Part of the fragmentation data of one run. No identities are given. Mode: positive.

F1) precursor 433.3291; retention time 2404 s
<peaks>
85.0917(27)
99.0347(17)
127.0437(55)
141.0258(59)
148.9341(20)
275.0184(100)
289.1054(90)
293.1008(22)
307.1225(23)
318.8925(4)
320.8707(33)
322.8436(26)
415.3673(14)
416.2457(5)
</peaks>

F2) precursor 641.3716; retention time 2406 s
<peaks>
194.9277(100)
196.0557(18)
341.3308(41)
342.3460(18)
355.0408(31)
371.2129(30)
469.4377(15)
470.3708(18)
582.2572(31)
593.2858(32)
607.3965(40)
623.9642(17)
624.6808(64)
625.5254(66)
</peaks>

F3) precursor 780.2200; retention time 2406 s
<peaks>
100.1116(10)
146.9807(4)
184.0722(100)
185.0762(11)
198.9723(7)
361.2690(4)
362.2723(7)
393.2985(14)
419.2751(4)
498.0763(3)
563.5115(5)
597.4776(7)
639.4920(11)
721.4579(3)
</peaks>

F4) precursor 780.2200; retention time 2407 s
<peaks>
183.9905(35)
361.3038(16)
362.1843(26)
418.2110(42)
419.2886(58)
420.3414(18)
563.4551(37)
639.4933(100)
681.4952(11)
720.7415(14)
721.6072(34)
745.2108(42)
761.5569(61)
762.4884(58)
</peaks>

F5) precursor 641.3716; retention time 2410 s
<peaks>
194.9731(100)
341.3229(21)
343.2182(4)
354.9931(4)
395.3606(4)
437.3151(4)
456.4527(8)
575.5084(6)
581.5106(5)
583.3347(6)
585.4559(5)
596.6265(5)
623.3618(27)
624.6105(7)
</peaks>

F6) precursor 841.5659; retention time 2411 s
<peaks>
184.0716(3)
599.5427(3)
622.4873(5)
625.6294(12)
655.6655(7)
656.6743(11)
657.6315(100)
658.6489(4)
662.5026(3)
755.7081(4)
757.7285(5)
783.4825(4)
824.5879(12)
825.6761(4)
</peaks>

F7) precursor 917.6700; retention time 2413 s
<peaks>
286.9029(11)
469.3243(59)
470.3214(100)
471.3617(59)
635.5582(2)
657.6595(2)
732.5868(3)
830.5179(3)
831.5542(2)
856.5950(3)
857.6340(4)
859.8281(2)
869.5129(2)
899.8086(6)
</peaks>

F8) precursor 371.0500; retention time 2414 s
<peaks>
128.9576(16)
147.0706(12)
194.9864(20)
241.1380(13)
259.1255(54)
294.9019(12)
310.9722(10)
325.2735(4)
326.2727(4)
328.9767(100)
352.3818(4)
353.0856(28)
354.3108(4)
355.0608(37)
</peaks>

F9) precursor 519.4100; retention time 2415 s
<peaks>
254.9686(8)
280.9903(16)
329.1548(8)
393.3359(9)
429.1229(9)
443.4227(10)
459.3193(20)
460.5298(10)
463.3651(13)
473.4768(11)
474.3071(32)
501.3375(100)
502.2706(18)
503.1610(27)
</peaks>

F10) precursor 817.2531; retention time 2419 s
<peaks>
124.9986(5)
184.0722(100)
185.0760(11)
195.0005(3)
198.9730(30)
216.9835(2)
219.1734(2)
235.0462(12)
266.2825(3)
291.0754(3)
531.3187(2)
535.2434(2)
577.3026(2)
667.9783(2)
</peaks>

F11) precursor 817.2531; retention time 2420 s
<peaks>
184.0102(31)
198.9060(15)
470.2564(11)
526.2598(12)
583.5093(25)
599.6229(17)
600.5238(14)
631.7008(56)
632.5929(100)
688.4525(50)
757.5922(11)
772.6414(14)
798.7457(24)
799.5995(32)
</peaks>

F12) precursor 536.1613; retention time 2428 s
<peaks>
147.0648(4)
149.0441(56)
167.0546(12)
221.0831(12)
223.0622(11)
225.0418(3)
239.0939(6)
281.0498(76)
299.0603(100)
326.9652(6)
341.0159(10)
344.9745(24)
359.0267(15)
415.0346(45)
</peaks>

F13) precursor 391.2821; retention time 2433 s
<peaks>
71.0670(12)
113.0973(38)
141.1366(1)
148.9688(99)
167.0167(21)
233.0714(2)
261.0365(25)
275.3304(1)
279.1356(100)
279.9584(3)
289.2160(1)
346.3139(1)
373.3029(8)
374.3456(1)
</peaks>

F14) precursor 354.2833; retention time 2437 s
<peaks>
103.0533(100)
119.1367(1)
175.0380(75)
266.9397(4)
309.2509(3)
336.3314(10)
337.1977(34)
</peaks>

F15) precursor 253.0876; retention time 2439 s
<peaks>
123.1563(8)
139.1245(5)
177.0840(5)
181.0854(5)
193.0759(19)
195.0134(67)
197.1561(14)
207.1526(13)
211.0113(70)
211.8344(5)
217.1983(24)
225.2481(6)
235.1608(100)
236.0339(5)
</peaks>

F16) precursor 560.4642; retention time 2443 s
<peaks>
201.1746(6)
420.2404(9)
461.3334(100)
462.4333(6)
473.2456(5)
484.5595(5)
497.4482(15)
500.2246(12)
515.5214(25)
516.5226(8)
524.4047(11)
525.3690(7)
542.4291(43)
543.4524(12)
</peaks>

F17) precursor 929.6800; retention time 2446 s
<peaks>
286.9295(100)
469.3206(11)
599.3082(13)
624.2842(10)
644.2312(15)
793.5360(14)
842.6388(19)
844.5519(12)
857.0417(11)
867.6678(12)
869.6436(26)
871.6960(15)
872.6439(12)
911.7015(45)
</peaks>

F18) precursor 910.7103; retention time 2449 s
<peaks>
283.0729(36)
526.3699(36)
649.6919(22)
650.6003(100)
725.6772(79)
809.5609(18)
823.4264(23)
826.1685(22)
850.5990(96)
851.6005(20)
852.4861(19)
875.9434(16)
892.6339(52)
893.5745(50)
</peaks>

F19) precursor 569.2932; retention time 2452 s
<peaks>
345.0420(13)
401.1047(60)
457.1671(100)
513.2284(2)
</peaks>

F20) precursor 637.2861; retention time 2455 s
<peaks>
255.0907(5)
311.1540(6)
313.1285(8)
367.2288(10)
369.1815(17)
375.1636(12)
393.1335(11)
431.2371(30)
449.1776(100)
450.1822(19)
525.2446(10)
581.2946(62)
618.6736(6)
619.5469(13)
</peaks>

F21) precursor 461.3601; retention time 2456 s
<peaks>
85.1111(34)
97.0698(3)
99.1148(36)
113.1399(3)
141.0922(93)
148.9412(11)
155.1480(47)
166.9624(6)
289.0937(100)
289.8854(2)
301.8563(2)
303.0873(72)
307.1865(74)
321.2129(78)
</peaks>

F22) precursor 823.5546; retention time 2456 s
<peaks>
104.1063(12)
120.9658(19)
146.9818(6)
184.0719(72)
198.0998(5)
222.0124(97)
223.0172(10)
296.2648(5)
305.9789(100)
507.0932(5)
602.5182(9)
640.4978(7)
640.6063(5)
646.4470(8)
</peaks>

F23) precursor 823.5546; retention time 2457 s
<peaks>
221.9534(43)
305.9194(41)
624.5935(15)
628.6862(40)
629.8783(16)
638.6595(58)
721.5378(22)
722.6359(34)
763.3894(29)
764.5621(40)
765.5956(16)
787.5723(15)
805.4751(100)
806.5684(38)
</peaks>

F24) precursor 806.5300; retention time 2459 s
<peaks>
183.9938(16)
533.5143(18)
603.5760(8)
607.5569(100)
621.6207(42)
625.6259(9)
665.5699(13)
687.5874(14)
694.6345(9)
701.5538(14)
705.5135(19)
719.4800(18)
787.9249(9)
788.5876(42)
</peaks>

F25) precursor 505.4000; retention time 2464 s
<peaks>
282.1041(11)
282.9871(19)
343.0301(8)
401.2591(8)
442.3394(8)
446.2857(10)
447.4917(9)
459.3961(30)
460.3690(100)
463.1954(18)
487.5393(57)
488.4689(17)
489.3465(20)
497.4644(9)
</peaks>

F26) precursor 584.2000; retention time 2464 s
<peaks>
163.0600(2)
237.0781(100)
238.0786(33)
239.0746(53)
311.0962(5)
312.0956(2)
313.0936(6)
</peaks>

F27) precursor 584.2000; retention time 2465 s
<peaks>
237.0193(16)
238.0061(7)
238.9965(13)
311.0717(2)
313.0494(3)
371.0573(1)
372.1171(1)
373.1042(4)
387.1379(1)
533.2264(1)
535.0652(100)
535.7552(3)
566.4164(1)
</peaks>

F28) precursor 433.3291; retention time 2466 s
<peaks>
85.0833(31)
99.0539(15)
127.0237(58)
141.0417(69)
148.9461(23)
208.8915(4)
275.0722(99)
289.0778(100)
293.1401(25)
307.2440(23)
318.9247(5)
320.8758(39)
322.8867(30)
415.3640(16)
</peaks>

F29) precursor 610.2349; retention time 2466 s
<peaks>
104.1066(5)
149.0442(17)
167.0543(5)
184.0723(15)
221.0831(26)
239.0936(16)
281.0497(14)
285.0082(31)
299.0602(21)
355.0679(100)
400.9826(13)
415.0344(10)
418.9925(7)
425.3256(5)
</peaks>

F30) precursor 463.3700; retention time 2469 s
<peaks>
99.0990(27)
141.1003(51)
142.0979(31)
156.0921(30)
290.1986(48)
291.1572(32)
304.1630(32)
305.1753(49)
308.2121(25)
309.2643(23)
323.2663(27)
351.1773(100)
445.4456(51)
446.1827(80)
</peaks>

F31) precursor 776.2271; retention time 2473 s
<peaks>
184.0457(70)
281.0207(24)
355.1837(25)
371.0748(28)
390.3457(20)
429.1808(39)
445.0868(32)
503.2647(35)
591.6742(73)
716.5051(20)
717.6053(65)
741.1340(100)
757.6814(30)
758.6821(60)
</peaks>

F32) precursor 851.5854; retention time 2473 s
<peaks>
102.0547(9)
124.9368(40)
184.0721(9)
211.9681(22)
225.9830(11)
243.9943(100)
284.0251(39)
373.2105(16)
374.2124(10)
399.2231(8)
522.2523(13)
523.2584(12)
750.4485(22)
819.4694(80)
</peaks>

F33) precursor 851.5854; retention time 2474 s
<peaks>
324.2823(18)
385.2684(10)
496.4203(3)
566.4334(17)
607.5455(64)
666.6312(4)
764.5653(2)
792.6766(2)
793.6394(3)
805.6898(3)
806.5822(14)
819.4567(2)
833.7524(4)
851.5842(100)
</peaks>

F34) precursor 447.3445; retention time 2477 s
<peaks>
85.1125(13)
99.0826(13)
141.0824(59)
148.9760(10)
167.0359(1)
287.8870(2)
289.0925(100)
307.1892(22)
</peaks>

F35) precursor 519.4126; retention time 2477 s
<peaks>
281.1550(17)
392.4843(13)
393.2829(14)
416.1734(11)
421.3481(10)
429.3566(13)
456.4255(16)
458.7263(11)
459.3824(12)
474.4705(58)
500.5536(35)
501.4698(100)
502.4278(18)
503.1384(32)
</peaks>

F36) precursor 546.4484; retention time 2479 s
<peaks>
361.3607(4)
429.3174(2)
441.0963(2)
447.3307(100)
448.2793(4)
465.3210(2)
474.9792(2)
482.6506(2)
483.4018(5)
486.4023(3)
488.3563(4)
501.3515(4)
528.3621(29)
529.4419(31)
</peaks>

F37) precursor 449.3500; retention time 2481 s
<peaks>
85.0677(21)
99.0730(18)
100.1219(11)
141.0578(57)
142.0529(49)
143.0485(15)
149.0223(11)
149.9601(9)
289.0794(39)
290.1385(87)
291.1057(100)
308.1595(18)
309.1603(27)
431.2984(21)
</peaks>

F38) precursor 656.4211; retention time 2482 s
<peaks>
118.0494(8)
443.1744(5)
499.2370(100)
555.2994(61)
611.3612(13)
</peaks>

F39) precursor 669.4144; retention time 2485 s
<peaks>
432.0570(41)
484.3409(82)
504.1103(23)
544.4285(22)
563.9752(70)
571.5162(74)
605.5580(31)
606.5840(19)
609.3406(20)
611.4715(74)
613.2860(100)
624.4315(45)
650.8751(29)
651.6251(66)
</peaks>

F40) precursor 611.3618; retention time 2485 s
<peaks>
221.0836(1)
285.0072(1)
355.0682(2)
356.0692(1)
357.0660(4)
443.1747(5)
444.1779(13)
499.2372(28)
500.2403(100)
555.2983(2)
556.3023(19)
</peaks>

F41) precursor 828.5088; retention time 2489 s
<peaks>
221.9263(55)
487.2505(5)
588.3221(13)
607.5068(13)
608.5305(2)
629.5497(11)
643.5544(11)
727.4645(100)
728.4938(6)
741.5289(3)
769.5846(3)
796.5725(2)
809.6416(2)
810.6123(13)
</peaks>

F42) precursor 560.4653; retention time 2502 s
<peaks>
251.1112(3)
430.3642(3)
460.0628(3)
461.3611(100)
476.3097(3)
479.2675(5)
486.3376(3)
497.2042(4)
500.9296(3)
501.8336(4)
515.4136(7)
542.4255(26)
543.4451(14)
551.7134(4)
</peaks>

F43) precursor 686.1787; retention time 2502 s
<peaks>
149.0441(17)
221.0832(11)
223.0627(19)
225.0413(17)
281.0500(18)
285.0082(36)
299.0606(26)
341.0157(24)
343.0140(16)
355.0679(100)
357.0655(16)
359.0268(33)
361.0238(25)
431.0846(11)
</peaks>

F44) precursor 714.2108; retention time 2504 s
<peaks>
154.9296(33)
210.9741(37)
265.2545(35)
303.1689(35)
355.1887(61)
371.1576(72)
375.2325(75)
393.3468(60)
449.2567(25)
577.6278(100)
578.5802(71)
587.6310(31)
695.7410(20)
696.6683(35)
</peaks>

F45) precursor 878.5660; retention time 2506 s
<peaks>
184.0080(100)
350.3949(5)
386.3823(4)
550.3990(5)
567.4882(5)
568.4624(4)
633.8062(10)
634.5978(27)
693.5927(17)
791.5479(31)
793.5817(10)
820.6677(8)
833.6632(10)
860.6055(8)
</peaks>

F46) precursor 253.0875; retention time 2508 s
<peaks>
137.1107(4)
151.0818(5)
153.1631(4)
165.1876(7)
169.0742(14)
175.1823(7)
177.1387(7)
193.0559(28)
194.9889(87)
207.2215(15)
209.0453(9)
211.0071(79)
217.1501(20)
235.1559(100)
</peaks>

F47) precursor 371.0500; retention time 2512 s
<peaks>
129.0635(14)
147.0207(10)
194.9835(23)
241.1469(18)
259.1571(44)
269.0630(4)
295.0017(10)
311.0977(10)
325.3205(4)
326.2841(3)
329.0156(100)
353.1471(25)
354.2916(3)
355.0872(41)
</peaks>

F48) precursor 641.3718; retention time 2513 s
<peaks>
195.0054(100)
421.4064(14)
456.4157(41)
517.4646(64)
543.4174(13)
560.4935(13)
567.3755(15)
578.4896(18)
581.3969(20)
585.3126(24)
595.3638(14)
622.5682(13)
623.4900(52)
624.4611(22)
</peaks>

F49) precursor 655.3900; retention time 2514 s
<peaks>
195.0436(83)
291.2147(28)
341.3787(30)
371.2300(45)
469.4709(32)
470.4545(32)
591.9935(32)
592.6716(29)
599.3944(49)
609.6312(32)
610.5551(29)
620.6875(34)
637.4987(100)
638.5326(89)
</peaks>

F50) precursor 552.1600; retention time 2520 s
<peaks>
237.0237(100)
238.2263(3)
239.2578(5)
240.2564(2)
470.3507(1)
489.4646(1)
494.4257(1)
503.0743(21)
506.5247(1)
507.4117(5)
533.5506(4)
534.9266(26)
</peaks>

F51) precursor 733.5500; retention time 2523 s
<peaks>
183.9940(100)
185.0082(19)
342.0917(2)
413.2430(2)
477.2875(3)
548.5182(4)
592.6683(5)
603.4860(2)
621.4631(2)
635.6328(9)
673.5870(5)
687.5645(2)
715.6111(9)
716.5321(6)
</peaks>

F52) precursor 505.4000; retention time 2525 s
<peaks>
221.1069(15)
223.2819(14)
281.1061(33)
281.9942(26)
283.1197(34)
342.9576(15)
417.1591(33)
445.4164(23)
459.4970(15)
460.4400(92)
468.0134(13)
469.3911(19)
487.4944(100)
488.3850(30)
</peaks>

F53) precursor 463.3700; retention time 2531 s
<peaks>
99.0817(20)
141.1037(41)
142.0972(39)
155.0697(30)
156.1189(29)
289.1613(25)
290.1439(55)
291.1134(57)
304.1604(46)
305.1116(53)
308.2039(22)
309.1872(24)
351.1499(31)
445.8861(100)
</peaks>

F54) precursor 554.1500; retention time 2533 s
<peaks>
237.0230(100)
238.0468(37)
239.0114(79)
255.2462(6)
313.2100(10)
469.4636(4)
473.3694(3)
491.5213(10)
504.4062(4)
505.1241(52)
508.4855(9)
509.3737(12)
535.8722(12)
537.0078(60)
</peaks>

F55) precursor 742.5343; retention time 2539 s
<peaks>
183.9993(42)
378.2979(12)
379.3440(13)
557.4473(15)
599.6582(19)
601.6313(87)
644.6739(29)
681.5973(16)
683.4098(75)
696.5151(21)
697.4939(100)
698.6980(10)
724.6168(67)
725.4636(31)
</peaks>

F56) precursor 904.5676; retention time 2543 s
<peaks>
286.9436(33)
584.4971(16)
599.6222(100)
601.4949(18)
645.6111(19)
719.6274(35)
768.6853(14)
817.5836(64)
818.6816(19)
819.5859(42)
844.6829(14)
859.5923(12)
886.7433(49)
887.7719(12)
</peaks>

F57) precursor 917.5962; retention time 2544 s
<peaks>
219.1343(47)
469.4073(36)
470.3694(96)
471.4124(52)
564.3662(56)
611.6204(38)
629.4960(27)
686.4263(42)
772.6293(28)
799.6394(78)
857.7627(37)
858.6095(35)
861.6106(42)
899.7052(100)
</peaks>

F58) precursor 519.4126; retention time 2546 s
<peaks>
341.0336(9)
360.6891(13)
415.1305(14)
456.3692(15)
459.4394(26)
460.1629(15)
461.2368(32)
474.2563(79)
475.3587(12)
483.4576(10)
500.6954(25)
501.4811(100)
502.2544(27)
503.0794(36)
</peaks>

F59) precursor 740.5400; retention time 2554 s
<peaks>
375.4059(2)
377.2990(5)
599.6270(16)
604.6011(4)
614.6012(6)
639.5055(5)
642.5779(3)
647.4521(17)
677.5795(5)
681.3480(7)
695.4556(100)
696.5488(3)
722.5609(12)
723.5482(3)
</peaks>

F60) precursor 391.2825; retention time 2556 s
<peaks>
113.0816(31)
141.0539(1)
148.9340(95)
166.9605(22)
233.0231(1)
251.0225(2)
260.9301(23)
279.0977(100)
279.9386(1)
328.2313(1)
333.3059(2)
346.3310(1)
373.2477(8)
</peaks>

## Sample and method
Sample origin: Mus musculus
MS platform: LTQ Orbitrap Velos
Study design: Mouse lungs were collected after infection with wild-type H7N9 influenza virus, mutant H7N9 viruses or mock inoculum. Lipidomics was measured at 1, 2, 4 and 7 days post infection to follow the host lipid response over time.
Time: 4 days
Treatment: mock infection (PBS)
Method: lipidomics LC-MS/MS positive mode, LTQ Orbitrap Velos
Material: lung
Dataset: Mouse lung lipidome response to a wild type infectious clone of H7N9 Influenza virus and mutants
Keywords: omics, lipidomics, H7N9
